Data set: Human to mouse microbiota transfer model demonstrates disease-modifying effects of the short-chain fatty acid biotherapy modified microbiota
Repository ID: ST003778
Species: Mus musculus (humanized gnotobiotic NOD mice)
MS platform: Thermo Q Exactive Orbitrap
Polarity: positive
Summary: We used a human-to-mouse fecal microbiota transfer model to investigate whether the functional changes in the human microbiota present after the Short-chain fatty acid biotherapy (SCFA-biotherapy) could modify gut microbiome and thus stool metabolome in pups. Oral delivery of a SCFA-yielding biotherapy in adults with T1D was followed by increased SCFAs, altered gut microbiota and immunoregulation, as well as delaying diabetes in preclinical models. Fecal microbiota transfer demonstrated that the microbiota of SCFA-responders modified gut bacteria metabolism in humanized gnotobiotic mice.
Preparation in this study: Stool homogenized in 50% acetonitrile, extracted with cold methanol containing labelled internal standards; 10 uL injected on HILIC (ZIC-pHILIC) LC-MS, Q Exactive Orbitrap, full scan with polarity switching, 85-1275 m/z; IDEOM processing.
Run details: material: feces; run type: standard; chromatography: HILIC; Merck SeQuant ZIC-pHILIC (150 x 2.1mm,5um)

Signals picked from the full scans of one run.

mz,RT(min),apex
340.8284,21.22,9.5e4
340.2042,21.23,9.0e4
142.1172,21.33,1.2e5
340.3162,21.33,1.0e5
103.1231,21.38,1.3e5
362.2418,21.38,1.3e5
340.2944,21.39,8.9e4
303.9032,21.44,2.0e5
340.2264,21.44,1.5e5
359.7355,21.44,1.1e5
197.0091,21.44,1.1e5
239.9644,21.44,9.8e4
124.0410,21.46,2.0e5
302.8693,21.47,4.0e5
100.1119,21.47,2.1e5
120.9725,21.54,1.6e5
89.0711,21.60,5.9e5
143.0112,21.60,1.1e5
304.9376,21.63,3.1e5
212.0682,21.63,9.4e4
178.9036,21.65,2.0e5
101.1075,21.65,9.4e4
160.1812,21.67,9.8e4
157.0289,21.71,3.2e5
212.0615,21.73,1.8e5
125.0381,21.75,2.5e5
260.9126,21.76,1.5e5
212.9866,21.78,1.3e5
300.9662,21.78,9.3e4
195.9752,21.78,9.3e4
263.9110,21.80,2.3e5
344.9557,21.80,1.1e5
257.9331,21.80,8.9e4
89.0711,21.88,5.3e5
100.1119,21.88,1.6e5
189.1066,21.88,1.2e5
256.9762,21.88,1.1e5
212.1124,21.89,1.8e5
88.0757,21.89,1.3e5
171.9598,21.92,2.7e5
212.1290,21.92,2.2e5
144.1135,21.92,1.5e5
281.9216,21.94,2.7e5
239.1068,21.94,2.1e5
189.1122,21.94,1.5e5
340.3029,21.94,1.0e5
233.1249,21.99,1.1e5
190.1322,22.02,3.3e5
189.1530,22.02,3.1e5
189.1211,22.02,2.9e5
100.1120,22.02,2.1e5
172.1086,22.02,1.1e5
189.1585,22.04,1.9e5
212.1235,22.04,1.3e5
340.2267,22.09,9.1e4
212.1125,22.15,1.9e5
212.1295,22.31,2.6e5
212.0680,22.31,1.9e5
212.0565,22.39,1.7e5
102.0340,22.39,1.6e5
212.0790,22.41,2.1e5
167.0134,22.51,1.0e5
212.1231,22.57,1.0e5
88.0756,22.66,1.1e5
212.1124,22.67,1.7e5
142.9484,22.72,9.0e4
100.1120,22.77,1.4e5
133.0974,22.79,1.7e5
111.0394,22.90,1.4e5
88.0755,22.90,1.0e5
100.1120,23.02,1.6e5
212.1288,23.10,2.5e5
100.1120,23.20,1.0e5
220.9199,23.21,1.7e5
212.0615,23.23,2.0e5
212.1234,23.24,1.5e5
88.0755,23.33,1.2e5
89.0711,23.41,3.3e5
100.1120,23.44,1.2e5
175.1195,23.59,1.8e5
88.0756,23.64,1.2e5
212.1781,23.67,9.1e4
212.1124,23.87,2.1e5
111.0394,23.90,2.1e5
102.0340,23.90,1.6e5
212.1741,23.96,8.9e4
212.1291,24.00,3.5e5
212.1123,24.01,2.0e5
212.1389,24.05,1.2e5
88.0756,24.18,1.5e5
212.0104,24.19,9.6e4
212.1124,24.21,2.7e5
212.1343,24.21,2.2e5
212.1768,24.27,1.3e5
212.1390,24.32,1.4e5
212.0609,24.44,2.9e5
212.1759,24.50,1.2e5
102.0915,24.57,2.4e5
212.0102,24.62,1.0e5
252.0480,24.68,1.9e5
164.0665,24.68,8.9e4
212.1345,24.70,2.5e5
212.0510,24.70,1.1e5
141.0512,24.73,3.6e5
212.1717,24.76,9.9e4
212.0569,24.80,3.5e5
212.1402,24.80,1.1e5
212.0197,24.80,9.5e4
212.1749,24.84,1.3e5
212.0618,24.89,3.2e5
88.0756,24.97,1.6e5
90.5260,24.99,9.4e4
212.0566,25.01,3.1e5
212.1288,25.04,4.6e5
101.9844,25.15,1.5e5
212.1309,25.19,3.3e5
88.0757,25.22,1.8e5
100.0245,25.23,1.7e5
212.1232,25.27,3.9e5
212.0615,25.28,5.5e5
212.1348,25.28,3.8e5
212.0512,25.30,1.3e5
190.1081,25.32,2.7e5
212.0143,25.32,1.5e5
212.0552,25.33,2.3e5
88.0757,25.33,1.8e5
98.9948,25.33,1.4e5
256.1659,25.35,1.7e5
251.0550,25.35,1.6e5
212.1341,25.49,3.9e5
212.1122,25.49,3.5e5
212.0191,25.49,1.1e5
241.1551,25.51,3.1e5
125.9865,25.51,1.2e5
212.0511,25.51,1.0e5
212.0679,25.53,2.9e5
212.1769,25.54,1.5e5
212.0094,25.54,9.7e4
89.0711,25.56,2.3e5
114.9555,25.71,9.7e4
299.7130,25.71,8.8e4
212.0137,25.72,1.5e5
215.9499,25.80,1.6e5
212.1400,25.87,9.1e4
154.9481,25.88,1.3e5
212.1806,25.90,1.2e5
88.0757,25.92,1.8e5
277.9504,25.92,1.2e5
212.0172,25.93,1.4e5
212.1752,25.98,1.4e5
321.9396,26.01,1.9e5
103.0868,26.01,1.4e5
212.0111,26.01,1.2e5
212.1292,26.05,5.8e5
212.1395,26.06,1.5e5
212.1231,26.08,4.0e5
111.0394,26.08,1.3e5
212.0146,26.09,1.6e5
212.1123,26.13,4.4e5
212.1718,26.13,1.1e5
212.0565,26.16,4.5e5
125.0198,26.16,1.0e5
170.9260,26.17,2.3e5
122.5474,26.17,9.7e4
132.9661,26.17,8.9e4
290.0888,26.21,2.3e5
303.9292,26.22,1.9e5
155.9823,26.22,1.4e5
116.0021,26.24,4.8e5
307.2128,26.24,1.0e5
240.8943,26.24,9.8e4
100.0245,26.27,2.1e5
212.1348,26.29,4.6e5
122.0065,26.30,2.0e5
212.1803,26.34,1.3e5
324.8771,26.34,1.2e5
212.0185,26.37,1.1e5
380.8349,26.37,9.2e4
204.9013,26.42,1.2e5
259.9397,26.43,2.1e5
280.8872,26.43,1.8e5
222.8846,26.43,1.0e5
212.0508,26.45,9.4e4
362.8237,26.48,1.4e5
90.5260,26.51,2.4e5
102.0340,26.51,1.8e5
111.0394,26.51,1.5e5
346.8593,26.61,1.0e5
258.9053,26.68,9.2e4
212.0091,26.76,1.0e5
320.8798,26.79,1.1e5
212.1395,26.81,1.9e5
236.8977,26.82,4.8e5
428.7962,26.85,1.4e5
88.0756,26.87,1.8e5
212.0621,26.92,4.0e5
212.1345,26.92,3.2e5
143.0305,26.93,1.4e5
257.1494,26.95,1.8e5
490.7967,26.95,9.2e4
